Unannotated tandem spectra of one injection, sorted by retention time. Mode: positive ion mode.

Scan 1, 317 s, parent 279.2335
279.236|100 263.205|25 261.192|13 243.129|22 220.208|17 205.082|15 201.053|14 179.138|15 163.060|16 136.126|18

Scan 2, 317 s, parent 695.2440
693.466|4 382.132|21 381.127|100 381.073|9 365.129|4 351.204|3 338.101|4 337.108|22 318.292|3 291.203|3

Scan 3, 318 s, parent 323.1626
321.307|22 321.110|100 307.208|19 305.210|47 305.174|20 283.232|25 179.069|24 176.078|27 165.100|19 165.040|23

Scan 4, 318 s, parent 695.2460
693.347|7 382.140|10 381.190|7 381.129|100 381.091|24 365.129|6 337.104|42 335.226|10 317.165|6 213.014|9

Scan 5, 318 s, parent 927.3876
927.378|100 924.008|25 923.017|28 922.951|12 867.368|18 867.336|20 807.368|10 687.291|9 567.253|8 565.973|8

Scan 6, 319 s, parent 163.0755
106.039|80 105.024|100

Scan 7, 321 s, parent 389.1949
389.199|100 316.307|15 304.193|13 275.160|14 243.087|12 233.078|21 201.152|12 194.157|13 139.099|15 131.084|18

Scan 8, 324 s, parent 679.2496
367.207|8 366.138|32 366.078|5 365.226|6 365.132|100 363.333|5 363.203|5 362.321|18 338.098|8 337.103|49

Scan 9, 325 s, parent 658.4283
409.254|11 345.313|12 344.313|100 340.107|13 339.111|22 338.111|18 326.296|23 313.135|10 308.288|21 291.230|12

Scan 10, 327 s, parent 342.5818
283.025|14 282.992|6 265.010|8 200.981|4 187.027|4 164.079|10 163.074|100 150.066|7 149.057|21 105.032|52

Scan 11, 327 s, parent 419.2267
345.149|12 272.084|14 271.077|53 215.015|48 187.021|56 169.014|31 159.026|25 149.059|100 141.015|16 105.034|17

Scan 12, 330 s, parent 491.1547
476.218|27 475.118|77 371.085|37 334.060|33 257.119|28 253.073|33 165.088|28 149.059|85 118.078|28 105.035|100

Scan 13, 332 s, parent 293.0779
293.078|100 291.188|7 291.153|7 245.069|7 218.164|9 199.070|7 193.085|8 149.093|7 149.044|10 107.089|8

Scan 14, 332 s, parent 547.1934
545.334|3 545.164|4 338.112|20 337.102|100 233.076|11

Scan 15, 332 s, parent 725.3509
625.341|14 483.273|11 413.237|12 412.232|47 411.239|100 411.136|12 409.237|14 337.100|63 235.107|12 165.127|12

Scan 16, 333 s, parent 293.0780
293.080|100 291.126|18 235.216|14 221.152|19 211.137|21 163.120|22 162.074|14 143.089|17 139.076|23 123.120|19

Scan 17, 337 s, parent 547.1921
545.336|7 338.101|18 337.101|100 233.077|10 233.064|11 178.158|4

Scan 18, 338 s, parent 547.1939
545.156|4 345.202|3 339.115|4 338.110|20 337.243|8 337.105|100 233.076|15

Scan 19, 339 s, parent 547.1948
545.373|5 545.181|11 545.147|10 544.859|3 457.152|3 349.155|4 338.110|28 337.237|7 337.104|100 233.081|18

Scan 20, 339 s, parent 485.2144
466.325|5 465.314|11 447.304|5 419.313|4 319.170|7 254.145|11 253.138|100 253.094|7 149.062|4 105.035|5

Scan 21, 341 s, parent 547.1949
545.357|13 545.288|4 339.109|6 338.111|22 337.102|100 325.063|4 233.081|16 211.067|3 179.093|4 125.097|5

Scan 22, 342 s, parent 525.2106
525.214|100 523.191|15 337.102|14 270.084|9 229.155|8 177.131|9 177.109|10 157.127|8 117.073|8 99.083|8

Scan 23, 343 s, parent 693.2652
381.110|10 366.135|33 365.136|100 352.123|25 351.119|93 337.103|9 317.164|7 210.109|7 178.111|7 133.095|11

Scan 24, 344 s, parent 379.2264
379.227|83 377.230|13 323.165|13 305.149|16 267.154|21 249.087|10 204.993|10 193.024|21 176.026|9 175.018|100

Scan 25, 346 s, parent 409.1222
409.127|100 407.261|27 407.147|31 407.119|33 367.098|27 293.218|27 235.211|29 161.135|42 137.059|30 95.091|30

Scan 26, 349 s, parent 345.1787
345.177|100 289.123|8 240.206|2 215.042|3 173.103|2 164.078|7 163.073|14 155.070|2 115.044|3 105.033|8

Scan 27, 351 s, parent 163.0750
163.075|100 105.034|25

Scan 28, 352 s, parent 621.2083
337.208|21 337.105|100 323.166|20 319.199|18 311.174|16 307.223|26 307.180|22 247.099|18 210.142|18 133.088|20

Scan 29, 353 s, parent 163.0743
163.075|100 105.036|53

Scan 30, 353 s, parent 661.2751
366.133|8 365.149|11 347.156|100 347.086|8 346.334|12 338.089|14 337.105|48 292.095|8 291.153|8 291.083|15

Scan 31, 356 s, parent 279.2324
211.102|73 195.174|73 183.133|100 177.129|97 173.130|84 167.089|74 146.109|71 123.113|86 105.034|79 95.080|81

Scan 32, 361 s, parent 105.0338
105.037|100 95.043|15

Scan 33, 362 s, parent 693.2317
380.146|30 379.113|33 365.066|28 337.109|100 337.070|26 177.115|26 171.098|20 153.065|21 125.057|22 107.085|21

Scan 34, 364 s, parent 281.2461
281.244|53 264.242|55 263.237|100 245.229|76 179.144|41 161.126|41 139.150|30 123.113|36 111.119|36 97.101|80

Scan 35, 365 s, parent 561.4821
561.474|100 559.382|30 338.298|22 325.279|22 287.078|22 218.105|23 217.144|23 163.080|29 133.093|21 121.066|26

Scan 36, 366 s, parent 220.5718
218.071|18 215.024|15 163.077|100 150.948|10 105.033|56 92.056|11

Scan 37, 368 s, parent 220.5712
215.033|34 215.010|25 197.010|11 164.072|13 163.073|94 160.985|16 106.041|43 105.031|100

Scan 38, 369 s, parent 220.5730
215.022|9 196.980|5 191.027|10 164.082|22 163.072|100 163.045|10 105.032|23 104.987|4

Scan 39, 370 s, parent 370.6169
319.261|10 309.093|12 275.046|11 263.249|10 203.133|10 164.079|20 164.053|13 163.074|100 105.035|21 95.095|14

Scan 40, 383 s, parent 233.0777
233.077|100 216.178|5 135.123|6 105.027|3

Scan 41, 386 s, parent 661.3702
659.500|9 658.482|10 379.138|8 367.142|7 366.140|22 365.134|100 365.079|11 261.118|12 255.147|8 177.115|9

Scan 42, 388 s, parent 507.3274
507.325|100 491.319|4 419.203|6 327.194|14 278.104|4 271.256|4 211.116|7 177.110|6 133.082|6 105.021|5

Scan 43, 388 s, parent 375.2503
375.250|100 371.194|4 339.323|4 333.179|4 321.317|5 263.072|4 195.125|12 163.064|4 149.063|5 99.119|4

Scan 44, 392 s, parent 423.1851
421.350|87 421.267|63 405.285|26 293.106|24 245.132|22 239.147|100 239.116|48 217.075|29 195.135|24 180.981|28

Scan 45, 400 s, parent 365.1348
365.136|100 363.305|5 363.248|6 257.231|3 219.124|3 195.119|17 177.116|4 155.083|4 133.088|10 107.075|4

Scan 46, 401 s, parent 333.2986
333.294|64 240.270|19 240.233|14 152.104|14 151.097|100 149.057|55 133.089|24 127.152|13 127.136|19 113.137|18

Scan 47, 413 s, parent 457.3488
455.351|100 438.344|15 437.332|16 233.151|21 229.159|38 215.141|16 208.176|19 207.170|54 175.107|16 105.039|15

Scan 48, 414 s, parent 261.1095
261.110|100 245.226|9 232.165|6 217.029|5 184.077|6 175.121|13 143.112|11 105.033|6

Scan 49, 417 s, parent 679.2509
677.487|20 366.137|22 365.136|100 338.107|10 337.103|44

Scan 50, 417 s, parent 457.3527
455.306|78 441.297|86 303.151|75 297.161|86 214.093|78 183.130|95 165.086|80 157.067|97 129.100|80 87.046|100

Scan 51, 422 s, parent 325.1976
325.197|100 309.283|2 287.939|2 277.179|2 269.152|4 207.048|2 186.213|2 167.081|3 137.053|4 91.057|2

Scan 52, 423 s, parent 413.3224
413.318|100 411.346|3 411.320|3 397.311|4 395.377|7 395.333|7 353.276|3 325.245|3 215.180|3 201.159|3

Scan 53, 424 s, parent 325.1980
325.194|100 323.344|4 323.224|4 245.228|3 233.076|3 212.214|3 204.111|4 185.087|5 173.136|4 105.072|5

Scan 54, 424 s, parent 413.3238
411.359|100 380.277|42 337.267|35 275.281|38 251.183|38 202.108|32 163.148|37 137.131|30 119.086|39 100.117|38

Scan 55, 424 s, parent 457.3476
457.344|100 455.354|15 455.267|6 437.321|6 399.276|6 327.142|7 325.303|6 263.238|6 225.141|6 155.099|6

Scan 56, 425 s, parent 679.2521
677.456|5 367.130|4 366.138|23 365.135|100 365.064|6 338.109|12 337.103|44 337.030|4

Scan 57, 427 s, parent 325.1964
325.194|100 309.269|4 277.174|10 271.242|4 201.179|6 183.101|8 163.145|5 149.101|6 140.029|9 95.086|9

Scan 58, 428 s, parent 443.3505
443.346|100 425.321|7 425.289|7 409.356|7 343.316|7 343.301|8 233.073|9 230.957|6 179.069|13 149.058|16

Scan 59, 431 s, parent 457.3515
457.348|100 441.378|13 439.335|19 438.366|10 425.312|12 418.201|10 327.133|11 207.047|10 205.093|10 110.130|10

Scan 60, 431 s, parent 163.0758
163.078|100 105.035|25

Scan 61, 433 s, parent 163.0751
163.073|100 108.349|3 105.034|21 105.014|12

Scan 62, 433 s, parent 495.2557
495.258|100 493.321|31 493.279|9 479.410|7 440.198|13 439.197|25 418.403|6 384.143|8 383.140|14 383.094|8

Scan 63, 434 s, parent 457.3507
455.338|43 395.326|100 273.267|43 271.079|50 253.075|37 215.021|53 197.002|58 191.177|55 179.141|35 177.164|33

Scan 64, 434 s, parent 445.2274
445.229|100 443.327|58 443.293|25 439.866|19 427.329|18 333.118|24 243.132|16 233.082|23 211.033|16 154.064|15

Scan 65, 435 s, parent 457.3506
457.353|100 455.351|8 395.328|8 395.312|8 327.152|9 271.085|8 215.022|8 215.001|6 203.138|9 191.182|18

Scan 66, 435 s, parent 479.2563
477.366|87 477.267|67 447.365|94 441.212|86 423.200|100 423.125|93 422.238|83 330.215|82 149.118|87 100.045|88

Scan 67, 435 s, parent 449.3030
449.297|100 447.312|32 447.239|29 432.352|20 429.390|39 412.405|22 367.189|23 239.149|25 180.988|27 103.041|25

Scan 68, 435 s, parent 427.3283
411.381|100 411.350|91 326.243|88 277.244|91 270.150|89 239.166|87 212.137|93 189.108|91 177.137|87 117.094|91

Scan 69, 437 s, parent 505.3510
505.346|100 503.292|11 502.391|9 377.192|11 333.229|11 243.149|9 241.182|10 226.926|9 225.121|12 125.096|10

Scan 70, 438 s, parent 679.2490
514.410|6 514.312|4 367.146|4 366.138|32 365.136|100 338.107|6 337.107|56

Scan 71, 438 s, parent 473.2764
471.333|89 371.203|33 343.129|52 315.137|37 287.079|100 261.112|35 231.016|65 213.006|31 185.013|41 109.097|35

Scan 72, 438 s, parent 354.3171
354.320|100 349.295|43 339.278|52 332.300|86 331.302|53 313.801|45 247.015|48 167.185|55 163.154|58 97.096|49

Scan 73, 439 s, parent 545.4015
545.400|100 543.380|7 429.344|8 343.102|8 337.103|69 291.204|7 233.080|9 133.090|8 97.087|8 95.085|7

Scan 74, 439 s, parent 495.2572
495.255|62 493.338|27 479.368|78 442.213|26 441.206|100 441.160|37 385.141|34 365.202|36 317.162|27 295.146|31

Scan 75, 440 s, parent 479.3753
477.323|24 477.300|27 461.351|100 444.324|20 443.350|98 441.375|27 275.272|28 244.158|22 161.136|30 89.050|24

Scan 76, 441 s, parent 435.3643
435.367|100 433.296|22 421.215|26 398.321|21 379.332|24 285.273|44 257.230|24 184.114|26 167.069|20 133.086|32

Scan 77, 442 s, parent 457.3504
457.344|100 455.360|6 454.323|4 441.301|8 324.276|5 321.292|4 205.161|5 205.029|5 199.121|8 93.080|4

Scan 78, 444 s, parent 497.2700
497.273|100 441.203|14 386.156|8 385.139|6 295.230|11 277.219|9 269.135|6 259.210|4 182.090|4 95.090|6

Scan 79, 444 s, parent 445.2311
443.340|100 443.283|37 431.356|39 427.326|40 385.347|65 333.101|30 233.079|30 157.113|30 133.091|32 95.085|54

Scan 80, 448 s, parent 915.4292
603.315|10 602.312|33 602.215|4 601.311|100 601.177|3 545.248|4 527.237|5 499.243|3 315.096|10 259.032|6

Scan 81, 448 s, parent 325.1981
283.247|27 266.984|14 193.191|60 167.105|47 156.970|45 129.092|35 95.088|43 85.106|100

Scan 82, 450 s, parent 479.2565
479.260|100 477.457|4 477.342|8 477.259|5 423.188|10 423.129|8 372.275|4 209.048|4 189.085|5 109.102|4

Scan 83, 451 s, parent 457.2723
457.270|25 455.328|100 327.138|54 281.143|32 271.089|33 271.050|37 232.136|23 207.173|22 197.015|38 169.013|35

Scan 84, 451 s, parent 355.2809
355.277|100 350.323|11 332.315|13 331.319|32 331.294|20 331.261|10 265.218|9 222.042|9 153.135|10 121.057|15

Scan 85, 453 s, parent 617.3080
617.308|100 459.175|2 389.164|5 333.109|2 331.091|4 315.104|9 270.139|3 269.136|11 259.034|4 179.069|4

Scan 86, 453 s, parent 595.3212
521.243|45 465.178|50 409.120|32 367.168|38 349.182|28 293.117|29 237.048|28 180.990|100 155.065|33 99.009|43

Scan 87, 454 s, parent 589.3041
589.308|98 587.418|100 411.358|54 397.221|24 379.202|30 233.167|22 233.083|26 189.042|21 175.133|27 117.093|37

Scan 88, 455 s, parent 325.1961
325.198|100 323.230|3 307.266|3 291.249|1 291.193|2 279.226|3 259.125|2 223.164|5 95.076|6 85.091|6

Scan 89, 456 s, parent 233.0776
233.079|100 215.103|5 199.135|5 164.879|5

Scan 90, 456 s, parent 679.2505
677.343|6 366.128|22 365.135|100 365.086|10 365.024|6 338.112|17 338.060|4 337.221|4 337.103|41 201.165|4

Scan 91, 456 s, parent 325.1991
325.197|100 323.262|5 307.261|6 247.221|7 223.053|7 197.182|7 193.060|6 187.114|6 181.153|7 123.114|8

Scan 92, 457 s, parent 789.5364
789.535|100 477.344|18 475.242|15 445.239|20 381.359|16 366.140|18 365.024|12 243.096|12 194.123|12 184.073|25

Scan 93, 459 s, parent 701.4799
701.478|100 663.440|2 513.196|2 395.120|2 347.954|2 310.280|2 292.070|2 279.142|2 244.111|2 163.084|2

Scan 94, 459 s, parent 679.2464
677.387|6 367.159|4 366.134|31 365.134|100 339.105|5 338.106|10 337.102|65 309.282|12 243.095|5

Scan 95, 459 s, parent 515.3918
515.391|100 513.331|16 453.338|10 372.227|9 371.256|7 255.040|10 247.083|7 239.238|8 191.183|7 190.175|8

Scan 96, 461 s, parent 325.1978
325.198|100 309.151|3 281.283|6 265.224|8 257.237|7 231.113|4 197.084|6 163.147|4 153.130|9

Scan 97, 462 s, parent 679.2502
505.322|4 367.146|9 366.141|15 366.100|4 365.136|100 338.110|10 337.104|69 337.040|5 309.263|3 243.097|7

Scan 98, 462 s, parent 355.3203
353.265|51 337.307|53 333.308|40 331.301|100 319.302|56 310.266|48 183.131|45 146.882|49 141.158|42 97.099|76

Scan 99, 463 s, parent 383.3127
383.317|100 381.259|17 368.402|23 367.350|25 361.179|15 338.298|24 201.001|15 190.995|14 190.002|17 127.041|31

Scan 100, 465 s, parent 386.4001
386.406|100 369.403|14 369.350|10 368.394|34 361.194|15 339.362|9 338.343|17 317.221|8 167.144|9 97.104|13

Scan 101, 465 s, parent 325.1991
325.198|100 285.298|10 285.272|17 284.289|81 283.275|16 265.246|26 247.254|8 167.127|10 125.100|8 97.092|11

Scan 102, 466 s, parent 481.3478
481.346|100 479.330|15 479.295|11 465.397|8 423.357|7 419.284|7 405.343|6 368.190|7 221.045|7 188.110|7

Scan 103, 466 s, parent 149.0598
149.059|100 105.026|9

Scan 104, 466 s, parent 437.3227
437.321|100 435.323|8 435.214|7 419.348|12 401.341|7 324.280|13 311.279|11 280.176|8 268.225|7 231.164|8

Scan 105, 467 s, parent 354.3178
352.125|59 337.299|49 331.306|100 319.288|75 319.237|55 313.305|76 222.052|69 135.119|49 99.083|57 83.085|72

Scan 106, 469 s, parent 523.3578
523.353|100 521.352|59 521.302|35 520.265|42 489.343|36 480.242|45 460.433|43 399.344|40 289.037|35 221.121|37

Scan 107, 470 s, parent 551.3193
551.320|100 549.376|5 524.404|4 451.265|6 449.253|6 421.193|4 265.188|6 235.144|4 163.159|4 86.032|4

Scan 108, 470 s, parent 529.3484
455.225|14 382.194|19 381.194|50 326.131|21 325.129|100 270.058|13 269.066|84 269.014|14 251.055|62 197.085|14

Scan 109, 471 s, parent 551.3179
551.313|100 549.406|7 549.369|17 549.304|14 548.355|7 495.251|17 477.251|11 355.281|6 337.109|8 229.058|7

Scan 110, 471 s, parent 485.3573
485.354|100 483.416|7 483.380|14 482.355|8 469.376|8 445.331|8 425.343|7 369.251|7 285.183|8 239.231|14

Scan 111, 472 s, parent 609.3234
609.326|100 607.404|14 554.249|11 553.223|17 443.345|10 437.344|32 321.061|11 289.076|11 269.104|10 229.141|12

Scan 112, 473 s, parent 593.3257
593.325|100 539.225|4 538.262|4 537.267|14 481.200|8 481.074|4 463.203|6 391.196|5 201.131|4 157.114|5

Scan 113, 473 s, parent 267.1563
267.156|100 267.124|12 266.236|10

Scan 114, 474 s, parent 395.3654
393.346|57 325.273|56 270.233|90 255.205|97 237.164|60 213.151|56 173.119|100 107.093|59 105.069|92 97.096|71

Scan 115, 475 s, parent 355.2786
355.275|100 353.158|24 337.162|19 331.299|26 331.052|14 310.293|22 300.194|15 165.054|24 158.984|16 157.125|21

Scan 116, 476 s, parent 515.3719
513.408|87 512.430|100 512.393|77 455.375|56 247.168|52 242.186|51 217.197|48 191.186|52 174.110|64 97.106|48

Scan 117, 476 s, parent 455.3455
455.345|100 453.356|38 439.324|41 325.292|38 309.095|41 201.111|35 165.164|35 151.145|36 110.095|35 95.091|39

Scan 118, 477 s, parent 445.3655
445.362|100 443.343|26 443.296|9 428.365|12 427.344|23 409.361|12 287.200|11 285.188|9 269.192|10 207.210|8

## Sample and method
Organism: Homo sapiens
Mass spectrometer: maXis
Extract: 80% methanol
Clinical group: deceased
Treatment: decomposition of donor body outdoors
Material: skin swab
Method: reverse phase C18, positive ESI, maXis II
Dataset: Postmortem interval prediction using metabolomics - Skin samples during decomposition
